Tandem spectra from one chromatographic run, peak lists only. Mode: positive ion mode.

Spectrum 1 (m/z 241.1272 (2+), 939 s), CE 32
mass_to_charge: [67.0547, 81.0699, 95.0851, 98.9755, 99.0809, 105.0337, 109.1017, 110.9756, 123.1177, 128.9860, 158.9969, 170.9965, 208.9883, 211.1182]
h: [24, 41, 36, 100, 48, 23, 22, 34, 22, 21, 81, 41, 23, 22]

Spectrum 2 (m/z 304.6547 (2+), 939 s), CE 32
mass_to_charge: [104.1071, 129.5250, 148.5323, 157.5378, 184.0735, 202.8737, 218.8684, 220.8836, 240.0991, 290.9641, 295.6500, 304.6548, 308.9738, 369.2106]
h: [26, 17, 40, 30, 35, 26, 25, 25, 22, 13, 18, 100, 13, 30]

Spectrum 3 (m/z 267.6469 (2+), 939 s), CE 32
mass_to_charge: [86.0964, 104.1071, 112.9912, 120.5192, 129.5246, 148.5323, 149.0341, 157.5376, 164.5455, 184.0736, 240.0988, 258.6418, 267.6470, 313.2055]
h: [7, 20, 17, 14, 32, 100, 7, 69, 15, 30, 8, 21, 51, 9]

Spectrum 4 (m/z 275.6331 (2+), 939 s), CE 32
mass_to_charge: [57.0701, 71.0856, 85.1013, 95.0856, 104.1071, 149.5489, 156.5185, 184.0738, 240.0994, 252.9560, 256.0029, 275.6330, 312.0293, 330.0402]
h: [33, 28, 19, 24, 30, 44, 21, 17, 17, 17, 100, 25, 46, 38]

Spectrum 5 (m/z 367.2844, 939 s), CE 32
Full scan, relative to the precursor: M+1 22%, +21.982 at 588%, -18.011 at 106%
mass_to_charge: [81.0700, 86.0968, 104.1069, 184.0729, 211.0350, 240.0999, 271.9828, 307.2590, 313.2542, 331.2644, 335.1721]
h: [33, 65, 93, 91, 79, 43, 31, 31, 41, 100, 53]

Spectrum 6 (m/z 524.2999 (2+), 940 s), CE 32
mass_to_charge: [86.0965, 104.1070, 125.0001, 184.0734, 185.0764, 282.0040, 478.3290, 479.3340, 494.2325, 496.2155, 496.3416, 524.2979, 552.2594, 553.2610]
h: [27, 100, 9, 93, 8, 25, 40, 17, 7, 10, 31, 11, 36, 10]

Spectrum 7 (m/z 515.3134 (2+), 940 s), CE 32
mass_to_charge: [86.0965, 104.1070, 162.9468, 313.2731, 478.3359, 485.7757, 515.3132]
h: [11, 100, 6, 4, 10, 9, 42]

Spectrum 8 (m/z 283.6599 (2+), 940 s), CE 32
mass_to_charge: [104.1072, 112.9909, 120.5192, 129.5246, 148.5323, 157.5376, 164.5457, 184.0735, 240.0977, 258.6414, 267.6469, 268.1486, 276.6523, 313.2040]
h: [13, 12, 10, 16, 73, 45, 6, 19, 7, 18, 100, 24, 7, 8]

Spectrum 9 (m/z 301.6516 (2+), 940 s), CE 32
mass_to_charge: [59.0730, 240.1021, 269.6430, 287.0207, 314.0309, 584.2531]
h: [17, 16, 25, 100, 15, 13]

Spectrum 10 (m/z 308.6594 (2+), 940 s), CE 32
mass_to_charge: [57.0702, 71.0857, 81.0700, 85.1012, 95.0856, 185.5317, 239.2375, 240.0996, 256.0252, 258.0044, 276.6337, 312.0171, 314.0298, 332.0407]
h: [24, 22, 12, 17, 22, 12, 14, 36, 49, 15, 17, 14, 100, 23]

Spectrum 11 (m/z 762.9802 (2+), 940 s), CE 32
mass_to_charge: [105.1106, 184.0734, 240.0998, 313.2735, 449.1985, 478.3355, 485.7758, 496.3384, 515.3135, 515.8126, 762.9830, 926.5218, 1421.8497, 1422.8434]
h: [11, 29, 7, 11, 8, 28, 14, 8, 81, 22, 100, 27, 38, 19]

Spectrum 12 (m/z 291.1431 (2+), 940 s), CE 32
mass_to_charge: [57.0702, 71.0857, 95.0855, 104.1071, 149.5491, 156.0200, 156.5197, 237.9928, 240.0998, 256.0033, 266.6285, 275.6323, 312.0294, 330.0396]
h: [42, 37, 31, 35, 43, 31, 29, 34, 30, 100, 39, 56, 74, 40]

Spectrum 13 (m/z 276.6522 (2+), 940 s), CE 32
mass_to_charge: [57.0704, 71.0858, 81.0702, 85.1016, 86.0968, 95.0860, 104.1075, 184.0732, 235.1711, 240.0975, 256.0131, 257.0065, 312.0298, 314.0302]
h: [75, 67, 40, 45, 47, 50, 54, 41, 41, 38, 100, 37, 55, 96]

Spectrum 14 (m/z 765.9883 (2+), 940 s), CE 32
mass_to_charge: [146.9822, 184.0738, 313.2738, 459.2485, 460.2519, 478.3304, 496.3420, 518.3217, 519.3240, 569.8462, 661.3753, 1013.6566]
h: [15, 9, 12, 86, 9, 18, 6, 100, 13, 4, 4, 10]

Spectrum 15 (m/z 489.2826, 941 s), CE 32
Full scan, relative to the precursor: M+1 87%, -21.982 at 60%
mass_to_charge: [86.0959, 104.1068, 184.0726, 199.0200, 240.0963, 302.7919, 319.1901, 335.1609, 478.3214, 489.2780]
h: [4, 8, 7, 3, 2, 2, 2, 3, 5, 100]

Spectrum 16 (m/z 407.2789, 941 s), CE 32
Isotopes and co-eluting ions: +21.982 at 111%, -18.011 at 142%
mass_to_charge: [57.0700, 81.0697, 95.0850, 104.1069, 149.0236, 158.0193, 158.9068]
h: [50, 83, 75, 74, 100, 56, 52]

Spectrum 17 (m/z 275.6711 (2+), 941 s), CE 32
mass_to_charge: [57.0702, 71.0860, 85.1010, 95.0860, 104.1076, 140.5446, 149.5492, 156.5199, 237.9939, 240.1035, 256.0032, 266.6301, 312.0299, 330.0417]
h: [46, 31, 22, 28, 32, 22, 49, 27, 40, 21, 100, 22, 53, 24]

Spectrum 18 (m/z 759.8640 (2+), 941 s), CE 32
mass_to_charge: [405.8752, 423.8880, 435.9219, 439.9157, 453.9279, 584.8999, 596.8984, 597.9012, 598.8908, 599.8925, 600.8939, 757.8654, 920.8380, 921.8284]
h: [12, 5, 11, 25, 11, 6, 16, 9, 100, 30, 6, 16, 11, 5]

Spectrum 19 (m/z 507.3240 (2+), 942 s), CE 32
mass_to_charge: [86.0964, 104.1070, 184.0729, 195.0587, 204.0659, 213.9585, 240.0978, 313.2747, 342.1906, 351.1944, 478.3288, 480.2941, 498.3211, 507.3315]
h: [17, 99, 10, 6, 5, 4, 8, 5, 5, 4, 21, 6, 8, 100]

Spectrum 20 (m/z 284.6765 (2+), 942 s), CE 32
mass_to_charge: [104.1070, 112.9912, 129.5246, 148.5323, 149.0341, 149.5506, 157.5376, 158.0394, 184.0735, 240.0973, 259.1430, 268.1485, 268.6488, 277.1527]
h: [20, 8, 13, 43, 23, 20, 31, 17, 17, 9, 16, 100, 18, 9]

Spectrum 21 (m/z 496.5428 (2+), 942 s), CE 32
mass_to_charge: [86.0964, 104.1071, 125.0001, 184.0735, 478.3286]
h: [10, 69, 7, 100, 10]

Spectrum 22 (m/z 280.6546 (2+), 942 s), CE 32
mass_to_charge: [86.0964, 104.1071, 120.5194, 124.9997, 129.5245, 148.5323, 157.5378, 184.0736, 240.0995, 271.6491, 280.6547, 321.2101, 322.2124, 339.2205]
h: [25, 40, 18, 17, 44, 71, 63, 49, 92, 22, 100, 73, 14, 52]

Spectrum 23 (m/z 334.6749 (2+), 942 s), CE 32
mass_to_charge: [71.0854, 86.0961, 99.0804, 104.1069, 116.9839, 161.0107, 173.0104, 184.0736, 240.0985, 256.0164, 314.0322, 318.6106, 478.3316, 479.3332]
h: [24, 56, 94, 42, 20, 64, 39, 42, 46, 23, 29, 21, 100, 28]

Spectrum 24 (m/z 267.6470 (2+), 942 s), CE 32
mass_to_charge: [95.0857, 104.1072, 111.5143, 112.9918, 120.5200, 129.5252, 148.5321, 149.0324, 157.5375, 184.0732, 258.6413, 267.6473, 295.1968, 302.7919]
h: [10, 15, 8, 24, 19, 22, 100, 8, 72, 33, 21, 51, 9, 8]

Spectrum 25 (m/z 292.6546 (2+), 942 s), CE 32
mass_to_charge: [86.0966, 104.1070, 112.9911, 120.5194, 129.5249, 148.5323, 157.5377, 184.0734, 240.0991, 255.6375, 283.6489, 292.6547, 345.2106, 481.2003]
h: [15, 29, 15, 16, 12, 67, 33, 35, 24, 11, 21, 100, 35, 9]

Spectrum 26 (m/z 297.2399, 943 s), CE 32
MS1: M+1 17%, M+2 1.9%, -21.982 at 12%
mass_to_charge: [67.0538, 73.0466, 81.0701, 95.0850, 104.1066, 184.0719, 240.0988, 265.0181, 281.0526, 283.0308, 297.2398]
h: [1, 1, 1, 1, 1, 1, 1, 1, 1, 2, 100]

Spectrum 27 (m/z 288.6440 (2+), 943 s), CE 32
mass_to_charge: [57.0702, 70.0651, 71.0856, 72.0666, 85.1009, 88.0758, 102.0911, 106.0863, 184.0727, 240.0998, 256.0038, 270.2791, 279.6363, 288.6398]
h: [21, 14, 17, 6, 11, 48, 6, 100, 5, 16, 7, 20, 8, 7]

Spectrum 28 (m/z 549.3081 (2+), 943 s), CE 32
mass_to_charge: [86.0964, 104.1071, 105.1107, 106.1123, 124.9998, 184.0735, 185.0767, 186.0780, 478.3322, 496.3543, 530.3492, 531.3582, 546.3604, 552.2615]
h: [20, 97, 25, 6, 9, 100, 37, 30, 6, 8, 7, 7, 6, 6]

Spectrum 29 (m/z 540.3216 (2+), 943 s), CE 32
mass_to_charge: [86.0966, 104.1071, 184.0733, 276.1200, 345.2134, 478.3351, 502.2905, 510.7817, 528.3475, 540.3265]
h: [11, 100, 6, 8, 5, 5, 4, 7, 5, 53]

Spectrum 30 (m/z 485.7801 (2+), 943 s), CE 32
mass_to_charge: [81.0700, 86.0964, 95.0851, 104.1074, 146.9819, 184.0736, 239.2377, 240.1003, 313.9559, 339.2891, 478.3254, 479.3297, 485.7857, 552.2584]
h: [5, 10, 9, 19, 100, 20, 5, 9, 6, 41, 24, 8, 20, 7]

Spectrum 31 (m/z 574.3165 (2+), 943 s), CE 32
mass_to_charge: [86.0965, 104.1071, 105.1108, 124.9998, 184.0735, 361.1822, 528.3453, 529.3495, 543.2038, 546.3585, 547.3693, 600.2750, 601.2789, 602.2754]
h: [20, 100, 6, 6, 78, 8, 18, 8, 5, 35, 9, 7, 8, 12]

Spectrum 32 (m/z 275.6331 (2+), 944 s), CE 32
mass_to_charge: [57.0705, 71.0857, 85.1010, 89.0597, 95.0854, 104.1073, 107.0704, 149.5495, 202.8758, 220.8824, 256.0031, 275.6352, 312.0321, 330.0421]
h: [62, 39, 36, 35, 31, 37, 34, 35, 36, 54, 100, 25, 36, 36]

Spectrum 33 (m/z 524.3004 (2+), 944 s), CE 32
mass_to_charge: [86.0965, 104.1071, 124.9998, 167.9800, 184.0735, 185.0766, 186.0779]
h: [9, 12, 6, 5, 100, 33, 17]

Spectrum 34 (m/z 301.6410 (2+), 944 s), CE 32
mass_to_charge: [86.0963, 104.1068, 124.9998, 140.9847, 153.0221, 165.0225, 167.0361, 181.0233, 184.0734, 240.1006, 241.1047, 292.1391, 314.0287, 362.1858]
h: [27, 47, 12, 10, 7, 9, 8, 8, 100, 44, 8, 11, 8, 9]

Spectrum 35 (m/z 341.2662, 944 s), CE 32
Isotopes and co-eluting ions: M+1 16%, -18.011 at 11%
mass_to_charge: [307.1346, 309.1515, 327.1563, 341.2663]
h: [1, 2, 1, 100]

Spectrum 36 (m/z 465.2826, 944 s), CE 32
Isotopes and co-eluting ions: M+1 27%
mass_to_charge: [81.0701, 86.0966, 93.0704, 95.0852, 103.1061, 104.1075, 121.1011, 184.0732, 240.1012, 302.7855, 345.8158, 411.3222, 429.3322, 465.2817]
h: [1, 1, 1, 1, 1, 1, 1, 2, 1, 1, 1, 1, 1, 100]

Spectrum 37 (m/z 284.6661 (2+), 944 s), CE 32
mass_to_charge: [81.0700, 95.0857, 104.1072, 140.5430, 148.5312, 149.5491, 156.5573, 157.5394, 240.1020, 247.6492, 259.1469, 268.1490, 280.0800, 284.6673]
h: [16, 16, 50, 34, 39, 100, 25, 29, 17, 17, 18, 71, 33, 51]

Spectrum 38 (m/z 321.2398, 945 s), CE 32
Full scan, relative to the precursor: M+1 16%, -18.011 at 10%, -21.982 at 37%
mass_to_charge: [81.0696, 84.9378, 95.0845, 107.0867, 109.1007, 188.8776, 202.8643, 204.8734, 206.8892, 220.8649, 222.8821, 289.1799, 306.9382, 321.2431]
h: [2, 2, 2, 2, 2, 3, 2, 5, 4, 3, 6, 3, 4, 100]

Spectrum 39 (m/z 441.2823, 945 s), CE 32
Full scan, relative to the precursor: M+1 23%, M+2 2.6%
mass_to_charge: [185.0427, 441.2822]
h: [2, 100]

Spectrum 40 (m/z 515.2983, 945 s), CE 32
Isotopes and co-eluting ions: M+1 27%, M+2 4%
mass_to_charge: [104.1063, 515.2973]
h: [1, 100]

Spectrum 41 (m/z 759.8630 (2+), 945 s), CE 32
mass_to_charge: [291.8044, 405.8746, 435.9217, 439.9157, 453.9268, 556.8758, 584.9009, 596.8959, 598.8907, 599.8915, 600.8935, 757.8662, 920.8417, 921.8351]
h: [5, 11, 10, 22, 11, 5, 6, 7, 100, 33, 10, 16, 11, 5]

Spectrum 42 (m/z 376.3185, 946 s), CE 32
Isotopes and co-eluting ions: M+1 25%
mass_to_charge: [94.0718, 167.1962, 173.8818, 339.4081, 348.4084, 376.3211]
h: [1, 1, 1, 1, 2, 100]

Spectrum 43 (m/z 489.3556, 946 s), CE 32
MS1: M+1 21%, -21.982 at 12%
mass_to_charge: [80.9475, 81.0706, 104.1067, 131.0016, 135.1192, 207.8431, 216.1691, 240.1014, 302.7776, 303.2299, 321.2092, 471.3481]
h: [18, 12, 29, 19, 14, 15, 13, 18, 16, 55, 19, 100]

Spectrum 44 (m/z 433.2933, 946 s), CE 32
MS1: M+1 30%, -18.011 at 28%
mass_to_charge: [57.0708, 71.0860, 81.0704, 95.0854, 109.1020, 121.1020, 127.0394, 131.0854, 239.2389, 265.1806, 391.1493, 397.2769, 415.2908, 433.2961]
h: [3, 4, 5, 4, 3, 4, 5, 4, 3, 4, 3, 6, 4, 100]

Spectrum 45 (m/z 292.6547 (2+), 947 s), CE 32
mass_to_charge: [86.0965, 95.0856, 104.1072, 148.5331, 157.5381, 184.0738, 202.8734, 218.8696, 219.8762, 220.8843, 240.0981, 292.6537, 296.9539, 345.2101]
h: [24, 26, 31, 55, 35, 44, 68, 56, 40, 76, 45, 100, 35, 32]

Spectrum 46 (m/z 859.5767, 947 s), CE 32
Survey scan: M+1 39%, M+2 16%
mass_to_charge: [441.2824]
h: [100]

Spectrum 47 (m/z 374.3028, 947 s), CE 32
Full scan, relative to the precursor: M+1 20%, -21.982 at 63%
mass_to_charge: [374.3028]
h: [100]

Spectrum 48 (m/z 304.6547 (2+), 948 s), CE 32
mass_to_charge: [104.1072, 148.5324, 157.5379, 184.0742, 201.8658, 202.8738, 218.8683, 219.8763, 220.8841, 242.9049, 290.9628, 304.6552, 308.9731, 369.2083]
h: [24, 30, 18, 30, 24, 84, 84, 21, 100, 20, 49, 68, 48, 27]

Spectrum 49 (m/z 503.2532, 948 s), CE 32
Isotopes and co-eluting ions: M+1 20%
mass_to_charge: [84.9598, 98.9753, 144.9815, 158.9974, 265.0013, 295.1957, 309.2088, 313.2045, 327.2214, 337.2048, 355.2166, 369.2312, 383.2113, 397.2253]
h: [34, 29, 39, 9, 20, 12, 69, 23, 70, 76, 61, 60, 100, 21]

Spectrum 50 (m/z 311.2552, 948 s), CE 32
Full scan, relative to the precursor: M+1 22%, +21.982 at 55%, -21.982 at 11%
mass_to_charge: [55.0544, 57.0701, 69.0698, 71.0857, 81.0696, 83.0851, 95.0853, 97.1013, 121.1012, 123.1172, 135.1173, 225.0423, 297.1731, 311.2523]
h: [3, 3, 4, 3, 4, 4, 4, 3, 3, 3, 3, 3, 5, 100]

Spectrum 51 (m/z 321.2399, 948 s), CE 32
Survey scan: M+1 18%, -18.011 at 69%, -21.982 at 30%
mass_to_charge: [67.0541, 81.0694, 95.0853, 107.0854, 109.1003, 196.8511, 202.8717, 204.8745, 205.8844, 206.8897, 220.8691, 222.8822, 289.1813, 306.9408]
h: [32, 69, 54, 34, 45, 33, 32, 65, 32, 78, 44, 100, 52, 83]

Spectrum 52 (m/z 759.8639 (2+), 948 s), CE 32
mass_to_charge: [291.8056, 405.8727, 435.9208, 439.9154, 453.9267, 556.8795, 584.9004, 596.8967, 597.8967, 598.8912, 599.8927, 600.8940, 757.8658, 920.8379]
h: [6, 10, 10, 22, 11, 6, 6, 17, 9, 100, 32, 7, 19, 12]

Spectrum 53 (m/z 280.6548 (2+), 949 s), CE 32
mass_to_charge: [86.0965, 104.1070, 112.9910, 120.5190, 129.5245, 148.5322, 157.5376, 164.5454, 184.0736, 240.0990, 271.6490, 280.6545, 321.2101, 339.2212]
h: [11, 28, 18, 13, 31, 97, 68, 13, 37, 20, 21, 100, 18, 11]

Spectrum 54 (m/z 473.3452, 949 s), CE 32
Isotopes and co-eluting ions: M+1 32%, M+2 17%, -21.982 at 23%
mass_to_charge: [95.0850, 104.1072, 109.1017, 132.9596, 146.9830, 174.9702, 186.9696, 198.9677, 327.2924, 329.1799, 409.4827, 441.2800, 473.3469]
h: [1, 1, 2, 1, 3, 4, 3, 1, 3, 2, 1, 2, 100]

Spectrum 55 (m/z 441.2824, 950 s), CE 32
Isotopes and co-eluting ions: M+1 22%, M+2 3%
mass_to_charge: [441.2826]
h: [100]

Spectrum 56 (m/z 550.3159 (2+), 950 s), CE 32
mass_to_charge: [86.0965, 104.1071, 105.1108, 125.0000, 184.0735, 282.0055, 504.3456, 505.3511, 522.3672, 523.3815, 576.2759, 577.2802, 578.2767, 579.2773]
h: [24, 100, 6, 8, 83, 11, 28, 12, 34, 8, 7, 8, 24, 8]

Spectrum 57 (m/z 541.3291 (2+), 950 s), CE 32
mass_to_charge: [86.0965, 104.1070, 184.0733, 475.2133, 504.3503, 511.7922, 512.2922, 541.3292]
h: [11, 100, 4, 4, 11, 8, 4, 42]

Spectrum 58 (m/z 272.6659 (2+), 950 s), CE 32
mass_to_charge: [67.9352, 104.1069, 140.5433, 149.5488, 150.0494, 156.5569, 184.0733, 201.8641, 202.8729, 203.8811, 218.8681, 220.8844, 272.6650, 280.0793]
h: [11, 30, 39, 100, 17, 19, 8, 10, 18, 8, 30, 40, 16, 20]

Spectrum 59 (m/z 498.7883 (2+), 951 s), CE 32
mass_to_charge: [86.0964, 104.1070, 174.9680, 176.9693, 184.0735, 240.0994, 288.6401, 289.1426, 289.6414, 355.1789, 415.1982, 504.3439, 522.3563, 523.3601]
h: [17, 70, 16, 32, 100, 24, 13, 14, 17, 21, 15, 22, 55, 14]

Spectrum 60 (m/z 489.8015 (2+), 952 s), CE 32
mass_to_charge: [104.1070, 148.5323, 157.5379, 184.0734, 240.0993, 271.6490, 280.6548, 281.1557, 321.2118, 457.2044, 459.7918, 475.2137, 489.8011, 504.3469]
h: [30, 39, 26, 28, 13, 12, 100, 16, 11, 11, 19, 26, 59, 23]

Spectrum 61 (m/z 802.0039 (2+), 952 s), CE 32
mass_to_charge: [184.0747, 463.2172, 485.2610, 504.3557, 541.3226, 544.3367, 545.3358, 598.8871, 802.0085, 1499.8861]
h: [80, 37, 44, 42, 100, 63, 34, 36, 72, 62]

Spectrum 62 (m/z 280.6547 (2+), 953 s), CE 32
mass_to_charge: [86.0960, 104.1072, 112.9909, 120.5198, 129.5242, 148.5321, 157.5376, 184.0736, 240.0985, 271.6510, 280.6547, 296.0572, 321.2087, 339.2202]
h: [8, 23, 17, 17, 25, 92, 60, 31, 16, 20, 100, 6, 14, 8]

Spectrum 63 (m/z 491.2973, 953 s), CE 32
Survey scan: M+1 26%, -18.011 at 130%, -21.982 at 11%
mass_to_charge: [54.5847, 54.5915, 491.2937]
h: [3, 2, 100]

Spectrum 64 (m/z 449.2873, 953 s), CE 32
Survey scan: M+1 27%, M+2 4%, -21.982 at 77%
mass_to_charge: [449.2871]
h: [100]

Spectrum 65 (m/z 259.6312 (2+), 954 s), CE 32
mass_to_charge: [168.9264, 185.0294, 185.9270, 197.0298, 213.9587, 215.0403, 216.0416, 218.8678, 219.8767, 227.0473, 231.9697, 245.0506, 246.0507, 475.2142]
h: [12, 22, 13, 16, 15, 87, 11, 14, 21, 10, 14, 100, 11, 11]

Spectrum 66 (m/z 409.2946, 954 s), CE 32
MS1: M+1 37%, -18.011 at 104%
mass_to_charge: [69.0337, 69.0702, 81.0334, 81.0698, 83.0495, 83.0857, 95.0861, 109.1012, 121.1014, 127.0398, 129.0548, 373.2691, 391.2815, 409.2985]
h: [21, 15, 29, 31, 18, 16, 29, 19, 21, 15, 41, 28, 25, 100]

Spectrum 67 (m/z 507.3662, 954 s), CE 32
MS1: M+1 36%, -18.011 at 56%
mass_to_charge: [80.9479, 104.1067, 123.0246, 227.1257, 339.2503, 507.3675]
h: [10, 6, 6, 10, 100, 92]

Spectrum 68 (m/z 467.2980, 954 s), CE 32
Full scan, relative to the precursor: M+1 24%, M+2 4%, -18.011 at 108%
mass_to_charge: [51.9185, 51.9245, 185.0466, 467.2986]
h: [3, 1, 1, 100]

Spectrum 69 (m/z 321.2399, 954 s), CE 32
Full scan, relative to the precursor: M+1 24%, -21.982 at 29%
mass_to_charge: [81.0698, 86.0963, 95.0860, 104.1071, 109.1006, 163.0070, 175.0036, 204.8737, 206.8889, 220.8705, 222.8839, 289.1815, 306.9418, 321.2432]
h: [4, 4, 4, 5, 3, 3, 3, 6, 4, 6, 6, 3, 8, 100]

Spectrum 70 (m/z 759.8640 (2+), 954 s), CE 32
mass_to_charge: [291.8057, 405.8737, 435.9221, 439.9155, 440.9187, 453.9284, 584.9061, 596.8954, 597.9002, 598.8911, 599.8920, 600.8949, 757.8668, 920.8311]
h: [6, 12, 9, 25, 6, 11, 7, 17, 9, 100, 30, 7, 20, 11]

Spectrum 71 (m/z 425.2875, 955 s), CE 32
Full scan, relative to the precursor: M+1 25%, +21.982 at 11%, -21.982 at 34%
mass_to_charge: [130.0963, 184.0744, 240.1001, 281.1374, 302.7946, 365.1938]
h: [12, 19, 14, 26, 20, 100]

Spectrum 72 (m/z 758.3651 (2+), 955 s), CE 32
mass_to_charge: [405.8714, 435.9214, 437.9218, 439.9156, 453.9292, 596.8947, 597.9022, 598.8911, 599.8932, 600.8931, 755.8793, 916.8397, 917.8391, 918.8455]
h: [14, 12, 11, 31, 12, 47, 14, 100, 40, 10, 11, 15, 19, 19]

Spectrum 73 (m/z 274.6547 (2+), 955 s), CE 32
mass_to_charge: [104.1065, 129.5246, 148.5318, 157.5364, 184.0730, 202.8719, 203.8766, 214.9673, 218.8691, 219.8675, 220.8815, 221.8832, 222.8835, 274.6545]
h: [27, 29, 100, 84, 33, 35, 38, 23, 37, 49, 54, 69, 23, 81]

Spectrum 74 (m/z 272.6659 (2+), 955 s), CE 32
mass_to_charge: [51.9403, 67.9349, 104.1076, 140.5438, 149.5486, 156.5571, 201.8647, 202.8732, 203.8818, 212.9718, 218.8681, 219.8748, 220.8837, 234.9002]
h: [13, 18, 15, 25, 57, 11, 24, 50, 15, 11, 67, 22, 100, 13]

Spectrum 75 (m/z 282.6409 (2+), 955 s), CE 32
mass_to_charge: [57.0700, 69.0700, 81.0696, 83.0851, 95.0851, 97.1014, 109.1009, 150.5276, 250.1781, 256.0004, 265.2518, 267.1358, 281.1138, 301.1465]
h: [17, 16, 23, 14, 26, 23, 16, 15, 100, 16, 17, 15, 14, 36]

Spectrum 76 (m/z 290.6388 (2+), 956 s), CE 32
mass_to_charge: [67.0545, 81.0699, 86.0965, 104.1069, 176.0805, 184.0734, 206.5446, 218.8662, 220.8833, 240.0998, 249.1867, 258.0208, 259.6487, 316.0282]
h: [16, 20, 35, 66, 19, 71, 18, 42, 22, 100, 20, 21, 37, 32]

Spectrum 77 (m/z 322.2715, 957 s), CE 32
mass_to_charge: [72.9372, 84.9378, 102.9485, 190.8734, 206.8696, 208.8831, 218.8718, 220.8854, 224.8799, 234.8611, 248.8812, 290.9274, 308.9355, 322.2740]
h: [7, 5, 4, 11, 7, 24, 6, 5, 5, 3, 3, 5, 19, 100]

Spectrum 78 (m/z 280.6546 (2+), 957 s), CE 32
mass_to_charge: [69.0703, 81.0700, 95.0856, 97.1020, 104.1074, 129.5245, 147.1168, 148.5324, 157.5380, 171.1169, 184.0734, 189.1280, 271.6501, 280.6553]
h: [30, 29, 34, 24, 36, 29, 57, 84, 62, 31, 36, 66, 23, 100]

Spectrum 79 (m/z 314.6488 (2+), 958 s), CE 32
mass_to_charge: [86.0966, 91.0540, 104.1070, 125.0001, 184.0737, 240.1005, 245.0126, 256.0182, 259.0273, 281.1182, 283.1371, 300.1501, 301.1447, 319.1566]
h: [31, 16, 75, 17, 100, 41, 18, 21, 14, 17, 15, 21, 55, 15]

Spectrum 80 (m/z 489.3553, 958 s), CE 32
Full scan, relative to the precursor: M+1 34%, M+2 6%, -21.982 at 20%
mass_to_charge: [104.1072, 104.9922, 184.0728, 369.2378, 418.9862, 445.3610, 471.3466, 489.3559]
h: [1, 4, 1, 1, 1, 1, 4, 100]

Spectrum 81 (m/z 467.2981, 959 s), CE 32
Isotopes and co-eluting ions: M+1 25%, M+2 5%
mass_to_charge: [51.9185, 51.9244, 104.1068, 184.0724, 216.0815, 302.8109, 467.2982]
h: [3, 2, 1, 2, 1, 1, 100]

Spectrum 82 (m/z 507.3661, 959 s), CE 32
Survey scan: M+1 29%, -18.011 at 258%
mass_to_charge: [86.0971, 104.1081, 123.0252, 184.0744, 214.9685, 227.1253, 283.1921, 319.1931, 337.2177, 339.2508, 393.2325, 507.3656]
h: [3, 6, 3, 4, 2, 38, 2, 19, 7, 19, 3, 100]

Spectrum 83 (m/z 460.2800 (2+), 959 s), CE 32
mass_to_charge: [104.1071, 145.9979, 176.9924, 184.0739, 195.0028, 335.1672, 337.2744, 399.2278, 417.2378, 460.2804, 492.3422, 510.3565]
h: [9, 5, 22, 14, 4, 12, 7, 9, 100, 40, 6, 7]

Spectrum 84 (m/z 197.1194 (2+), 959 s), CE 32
mass_to_charge: [72.9369, 88.9686, 95.0859, 104.9635, 106.9444, 108.9594, 131.0019, 132.9584, 136.9540, 141.0544, 149.0119, 150.9689, 179.1068, 197.1176]
h: [21, 23, 17, 54, 19, 18, 39, 98, 100, 20, 43, 97, 15, 37]

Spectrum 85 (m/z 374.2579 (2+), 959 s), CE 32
mass_to_charge: [69.0700, 81.0702, 95.0857, 109.1017, 131.0018, 149.0125, 197.1191, 243.1424, 248.9125, 263.2366, 319.1951, 337.2037, 356.2709, 374.2598]
h: [6, 12, 10, 7, 17, 10, 27, 7, 5, 6, 33, 8, 8, 100]

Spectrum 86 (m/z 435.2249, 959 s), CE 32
mass_to_charge: [80.9479, 157.0157, 243.0189, 251.0425, 253.0541, 257.0321, 297.0658, 321.1234, 377.2673, 397.1651, 399.1650, 417.1844]
h: [100, 4, 6, 5, 5, 5, 5, 4, 8, 16, 22, 5]

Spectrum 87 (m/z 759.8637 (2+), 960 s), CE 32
mass_to_charge: [291.8051, 405.8739, 435.9199, 439.9153, 440.9138, 453.9286, 584.9100, 596.8970, 597.9012, 598.8915, 599.8934, 600.8911, 757.8640, 920.8389]
h: [6, 11, 10, 27, 7, 10, 7, 18, 9, 100, 30, 8, 19, 12]

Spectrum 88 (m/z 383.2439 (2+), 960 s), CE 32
mass_to_charge: [53.6767, 72.9303, 80.9479, 81.0698, 95.0853, 95.8133, 109.1007, 140.3509, 143.7286, 229.0388, 351.2000, 454.1866]
h: [39, 45, 100, 64, 62, 67, 43, 45, 39, 45, 44, 50]

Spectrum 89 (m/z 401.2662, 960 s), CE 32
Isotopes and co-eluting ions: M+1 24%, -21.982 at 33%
mass_to_charge: [216.1640, 401.2672]
h: [6, 100]

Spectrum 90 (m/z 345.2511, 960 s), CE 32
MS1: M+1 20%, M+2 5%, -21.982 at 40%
mass_to_charge: [202.8766, 260.9305, 278.9402, 296.9531, 297.9521, 302.2455, 314.9628, 345.2512]
h: [1, 1, 2, 2, 1, 1, 1, 100]

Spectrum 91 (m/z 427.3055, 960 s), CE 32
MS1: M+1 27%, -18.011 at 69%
mass_to_charge: [69.0337, 69.0701, 81.0336, 81.0700, 83.0857, 95.0858, 97.0286, 109.1011, 121.1013, 135.1169, 265.2522, 373.2744, 391.2843, 409.2963]
h: [38, 39, 65, 59, 40, 64, 49, 45, 43, 45, 51, 82, 100, 53]

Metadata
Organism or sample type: Homo sapiens
Instrument: Thermo Q Exactive HF-X Orbitrap
Study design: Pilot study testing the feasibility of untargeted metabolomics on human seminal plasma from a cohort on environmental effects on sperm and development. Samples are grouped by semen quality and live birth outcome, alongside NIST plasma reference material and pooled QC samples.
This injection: material: NIST SRM 1950 blood plasma; run type: standard; chromatography: Reversed phase; Acquity UPLC HSS T3 C18 (100 x 2.1mm, 1.8um)
Project: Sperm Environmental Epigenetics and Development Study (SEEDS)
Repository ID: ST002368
